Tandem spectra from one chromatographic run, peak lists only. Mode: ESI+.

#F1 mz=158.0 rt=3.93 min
mz,intensity
53.4,26
62.0,38
88.7,33
89.0,63
98.0,42
107.0,55
116.0,71
116.9,27
118.0,38
120.9,26
121.9,30
125.0,32
126.0,27
134.0,100
134.5,33
134.9,55
143.0,37
143.5,33

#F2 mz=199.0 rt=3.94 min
mz,intensity
71.8,23
105.5,25
105.5,29
108.0,23
123.0,54
129.4,27
130.0,29
139.0,100
151.0,23
156.4,22
157.0,23
158.0,28
159.0,64
162.9,22
165.9,22
175.0,41
177.0,35
195.0,22

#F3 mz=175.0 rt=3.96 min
mz,intensity
59.8,22
80.9,23
107.0,29
116.0,27
116.9,43
119.0,23
125.0,25
128.9,27
130.3,28
134.0,28
139.0,46
141.0,23
143.0,22
144.0,26
157.0,100
158.0,25
159.0,43
171.0,25

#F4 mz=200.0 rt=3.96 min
mz,intensity
74.8,36
90.4,36
107.6,30
108.0,34
112.4,32
121.0,32
123.0,39
129.5,31
134.9,30
139.0,50
141.0,82
157.0,47
159.0,56
171.0,32
175.0,100
177.0,88
193.0,29
193.0,37

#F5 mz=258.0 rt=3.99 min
mz,intensity
75.5,51
107.0,49
116.0,53
122.0,50
125.0,65
135.0,56
137.5,59
139.7,51
169.1,55
176.4,57
196.9,52
198.9,51
216.9,60
218.9,52
232.8,58
234.9,100
239.9,53
255.0,59

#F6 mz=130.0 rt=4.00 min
mz,intensity
94.9,42
116.9,100

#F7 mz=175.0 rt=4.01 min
mz,intensity
89.0,32
107.0,41
108.0,39
112.0,34
116.9,46
120.9,52
120.9,30
121.0,49
134.9,54
139.0,100
140.0,54
141.0,38
151.0,34
155.0,34
157.0,94
158.1,42
159.0,36
175.0,87

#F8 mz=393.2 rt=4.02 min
mz,intensity
149.0,90
157.0,73
179.0,89
201.9,77
210.0,85
214.4,65
260.1,65
264.8,81
267.9,89
272.9,71
297.9,65
329.9,92
336.9,71
337.9,89
351.4,100
355.9,71
356.5,87
368.9,79

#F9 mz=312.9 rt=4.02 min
mz,intensity
100.1,34
109.0,38
179.2,39
187.9,36
210.9,34
233.9,34
240.2,30
240.9,49
258.9,34
260.9,30
262.0,32
269.9,31
271.4,32
276.9,74
288.6,36
294.9,100
296.9,32
299.9,32

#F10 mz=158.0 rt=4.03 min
mz,intensity
81.5,59
89.0,49
98.0,100
102.1,40
109.0,42
116.0,93
116.9,32
117.0,31
121.0,36
125.0,40
127.0,42
134.0,54
134.9,56
135.0,50
139.0,53
143.0,41
152.5,45
153.0,49

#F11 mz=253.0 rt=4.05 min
mz,intensity
56.8,22
86.9,27
100.1,21
102.1,21
118.9,22
144.5,22
146.2,21
176.9,22
181.9,20
198.9,51
199.9,21
215.9,22
216.9,63
217.9,41
230.9,28
234.9,100
236.0,22
238.9,27

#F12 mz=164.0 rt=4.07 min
mz,intensity
83.1,36
107.0,100
107.0,40
116.0,40
116.9,30
116.9,9
117.0,39
118.4,10
119.1,32
120.0,39
124.1,27
125.0,48
125.5,38
134.0,83
136.9,37
143.0,45
145.7,23
152.9,38

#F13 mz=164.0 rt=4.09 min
mz,intensity
67.2,37
89.0,28
98.0,42
107.0,53
116.0,53
116.9,49
117.3,16
118.0,18
118.7,21
119.3,15
120.9,25
122.0,30
125.0,53
134.0,99
134.9,38
143.0,100
152.9,30
157.0,35

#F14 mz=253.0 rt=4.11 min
mz,intensity
71.3,18
88.8,18
111.5,21
156.8,19
191.1,17
194.9,22
198.9,85
199.0,21
199.9,16
203.4,20
204.4,17
209.4,17
216.9,33
217.9,20
222.4,24
234.9,100
236.9,19
253.0,73

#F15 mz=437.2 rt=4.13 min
mz,intensity
143.2,46
203.1,43
259.2,43
281.4,50
310.8,40
314.9,30
315.9,35
315.9,44
323.9,34
333.8,58
333.9,33
337.3,48
341.4,41
352.9,42
368.9,41
370.9,36
387.9,44
437.2,100

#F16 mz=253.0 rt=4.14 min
mz,intensity
56.7,19
105.1,21
139.9,19
147.0,21
169.4,19
180.9,25
182.9,42
193.9,22
194.9,20
198.9,21
198.9,52
200.9,28
209.9,21
216.9,58
218.9,32
221.9,21
234.9,100
240.9,21

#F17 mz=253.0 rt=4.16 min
mz,intensity
61.8,34
67.1,34
121.0,24
132.9,32
134.9,31
144.2,24
152.9,28
156.7,24
162.8,25
172.9,26
180.9,30
186.9,24
198.9,81
200.9,30
216.9,100
217.9,35
222.0,23
234.9,74

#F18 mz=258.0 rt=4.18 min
mz,intensity
72.5,56
98.0,68
128.9,62
153.0,49
156.4,55
182.9,49
198.9,50
199.9,87
200.9,55
200.9,53
213.9,54
216.9,75
219.9,64
234.9,87
235.0,51
236.9,100
238.0,64
248.9,52

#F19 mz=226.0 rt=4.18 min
mz,intensity
55.0,54
100.9,40
105.0,38
122.9,41
136.9,41
139.0,100
141.0,45
146.0,46
148.9,35
157.0,55
157.0,42
167.0,76
168.9,34
175.0,60
185.0,42
190.0,59
200.0,48
201.0,51

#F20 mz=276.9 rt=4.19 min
mz,intensity
82.6,27
116.0,35
116.9,26
122.7,32
132.4,37
153.0,24
168.0,27
182.9,28
194.2,24
198.9,100
212.9,24
216.9,76
235.0,99
237.0,23
247.4,38
248.9,23
260.9,23
268.4,30

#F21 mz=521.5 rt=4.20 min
mz,intensity
151.0,49
171.0,72
235.5,100
268.9,52
301.9,56
312.5,66
359.4,47
370.9,49
371.8,54
386.5,61
389.9,53
395.9,54
411.9,58
413.9,47
426.8,47
441.8,73
452.0,51
474.8,51

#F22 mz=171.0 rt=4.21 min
mz,intensity
70.2,39
98.0,39
107.0,37
109.1,6
111.3,8
115.3,18
116.0,34
116.9,81
134.9,100
153.0,40
155.0,20
157.0,23
171.0,16

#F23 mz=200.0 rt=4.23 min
mz,intensity
81.5,23
121.0,31
122.9,29
124.9,19
134.9,41
139.0,21
141.0,46
141.0,22
143.0,22
153.0,19
157.0,34
159.0,35
175.0,100
177.0,63
186.1,19
194.9,27
195.0,33
199.9,21

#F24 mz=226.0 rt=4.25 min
mz,intensity
96.9,45
116.9,43
118.9,49
120.9,56
121.0,58
123.9,57
128.4,56
139.0,46
139.0,55
157.0,100
160.9,48
166.5,64
166.9,49
166.9,52
169.9,42
185.0,78
189.0,59
196.9,49

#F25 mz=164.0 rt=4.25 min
mz,intensity
90.0,53
98.0,100
107.0,49
108.0,56
112.0,67
116.0,58
116.9,58
118.0,53
125.0,98
125.5,69
126.5,50
130.0,54
134.0,49
134.9,60
146.0,48
150.0,62
155.0,54
157.0,46

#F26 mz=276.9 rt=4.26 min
mz,intensity
79.2,32
98.0,30
98.1,32
112.1,26
123.0,26
134.1,32
156.6,27
157.0,26
162.9,42
198.9,100
200.9,27
200.9,29
206.9,27
208.9,31
214.9,27
216.9,45
224.9,34
234.9,30

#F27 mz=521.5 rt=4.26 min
mz,intensity
148.4,100
192.0,75
245.7,63
265.0,78
272.9,78
304.2,65
318.9,81
329.9,65
330.9,65
339.5,68
368.9,63
375.9,63
382.8,75
439.8,65
482.8,86
484.1,88
489.8,66
518.2,63

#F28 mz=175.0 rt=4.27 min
mz,intensity
83.3,29
84.6,29
107.0,29
108.6,40
120.9,53
121.6,30
123.0,30
134.0,44
134.9,53
139.0,94
141.0,35
144.0,32
157.0,100
160.0,28
168.8,34
171.0,30
175.0,64
175.0,51

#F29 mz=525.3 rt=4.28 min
mz,intensity
229.7,22
284.9,35
353.2,24
379.8,32
387.2,27
398.2,23
398.9,30
399.9,30
412.9,37
414.9,20
416.2,32
423.8,22
433.9,25
449.3,22
458.8,28
494.8,27
514.4,24
525.3,100

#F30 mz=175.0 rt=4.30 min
mz,intensity
89.0,28
112.0,22
116.9,32
118.9,23
121.0,23
122.9,21
125.0,24
134.0,64
135.9,24
138.9,78
141.0,23
141.0,24
146.0,21
149.0,23
153.0,21
157.0,84
158.0,24
175.0,100

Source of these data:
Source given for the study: Actinomyces
Instrument: maXis
Study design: Fractions of extracts from 39 marine-derived actinomycete bacterial strains were analysed by LC-MS for natural product discovery. Solvent blanks are interspersed between samples. No experimental comparison is designed.
Study: ICBG Stuffs Upload
